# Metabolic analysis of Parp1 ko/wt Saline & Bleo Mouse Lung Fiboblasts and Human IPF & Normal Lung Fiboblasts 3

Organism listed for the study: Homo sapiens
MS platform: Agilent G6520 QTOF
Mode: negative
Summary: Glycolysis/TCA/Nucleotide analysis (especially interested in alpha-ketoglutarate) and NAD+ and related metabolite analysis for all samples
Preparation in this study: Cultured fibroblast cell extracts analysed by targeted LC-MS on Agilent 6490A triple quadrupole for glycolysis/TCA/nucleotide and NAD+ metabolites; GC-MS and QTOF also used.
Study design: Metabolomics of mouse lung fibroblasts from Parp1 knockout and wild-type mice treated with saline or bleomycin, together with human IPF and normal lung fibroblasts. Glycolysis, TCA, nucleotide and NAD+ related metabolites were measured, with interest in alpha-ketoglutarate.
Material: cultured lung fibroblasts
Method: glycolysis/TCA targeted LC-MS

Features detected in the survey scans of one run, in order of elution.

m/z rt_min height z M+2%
173.958 11.43 4.7e2 - -
185.153 11.43 4.4e2 - -
121.034 11.47 8.7e2 - -
235.181 11.47 6.7e2 - -
316.064 11.47 5.8e2 - -
263.051 11.52 9.9e2 - -
195.809 11.53 6.5e2 - -
470.255 11.53 5.4e2 - -
286.907 11.55 6.9e2 - -
130.089 11.57 5.4e2 - -
693.974 11.58 5.6e2 - -
227.199 11.62 8.1e2 - -
195.811 11.62 4.7e2 - -
1176.236 11.65 9.6e2 - -
581.956 11.65 9.2e2 - -
387.022 11.65 7.0e2 - -
882.023 11.65 6.9e2 - -
728.999 11.65 6.3e2 - -
969.002 11.65 5.2e2 - -
1080.008 11.67 7.0e2 - -
332.913 11.67 7.0e2 - -
423.089 11.67 4.8e2 - -
208.070 11.70 8.2e2 - -
417.073 11.70 4.8e2 - -
250.037 11.72 6.2e2 - -
249.973 11.72 4.5e2 - -
978.981 11.73 7.1e2 - -
209.934 11.77 6.8e2 - -
269.245 11.77 6.5e2 - -
693.970 11.77 4.9e2 - -
884.003 11.77 4.6e2 - -
235.178 11.78 7.8e2 - -
312.905 11.78 7.6e2 - -
435.080 11.78 5.5e2 - -
276.045 11.80 6.9e2 - -
271.157 11.80 5.8e2 - -
286.908 11.83 8.1e2 - -
293.173 11.83 4.6e2 - -
174.951 11.85 7.1e2 - -
142.020 11.87 6.4e2 - -
276.049 11.87 5.4e2 - -
193.052 11.88 9.9e2 - -
152.938 11.88 5.2e2 - -
194.905 11.92 5.7e2 - -
435.084 11.92 5.6e2 - -
197.806 11.95 7.9e2 - -
136.891 11.95 7.4e2 - -
728.991 11.95 6.1e2 - -
982.298 11.97 8.0e2 - -
316.058 11.97 5.7e2 - -
277.052 11.97 4.8e2 - -
174.955 11.98 8.1e2 - -
227.201 12.00 8.8e2 - -
199.167 12.05 4.8e2 - -
209.936 12.06 7.2e2 - -
271.157 12.06 5.0e2 - -
257.925 12.08 5.2e2 - -
250.042 12.08 5.1e2 - -
1063.019 12.10 7.8e2 - -
305.024 12.10 7.3e2 - -
199.803 12.10 6.2e2 - -
263.052 12.11 1.0e3 - -
197.806 12.13 7.1e2 - -
116.072 12.13 6.2e2 - -
129.090 12.15 8.5e2 - -
173.956 12.18 5.7e2 - -
417.072 12.18 5.5e2 - -
305.019 12.20 7.2e2 - -
435.078 12.21 4.7e2 - -
581.957 12.23 9.5e2 - -
884.002 12.25 4.4e2 - -
312.907 12.26 8.1e2 - -
288.908 12.28 6.8e2 - -
978.988 12.28 5.7e2 - -
192.957 12.28 5.6e2 - -
909.054 12.28 5.3e2 - -
709.937 12.28 5.0e2 - -
142.020 12.30 8.5e2 - -
257.927 12.30 4.5e2 - -
171.138 12.33 1.0e3 - -
253.217 12.33 8.4e2 - -
171.101 12.33 6.7e2 - -
968.995 12.33 4.6e2 - -
345.086 12.36 8.8e2 - -
882.022 12.36 6.4e2 - -
208.069 12.41 7.4e2 - -
142.018 12.43 8.2e2 - -
978.975 12.43 8.2e2 - -
174.952 12.45 6.2e2 - -
195.033 12.45 5.2e2 - -
1007.974 12.45 5.1e2 - -
162.839 12.45 4.6e2 - -
223.021 12.48 8.5e2 - -
227.202 12.48 7.9e2 - -
982.300 12.50 9.2e2 - -
209.933 12.50 6.3e2 - -
1008.000 12.50 6.0e2 - -
279.231 12.50 5.2e2 - -
982.705 12.50 4.7e2 - -
299.004 12.53 7.6e2 - -
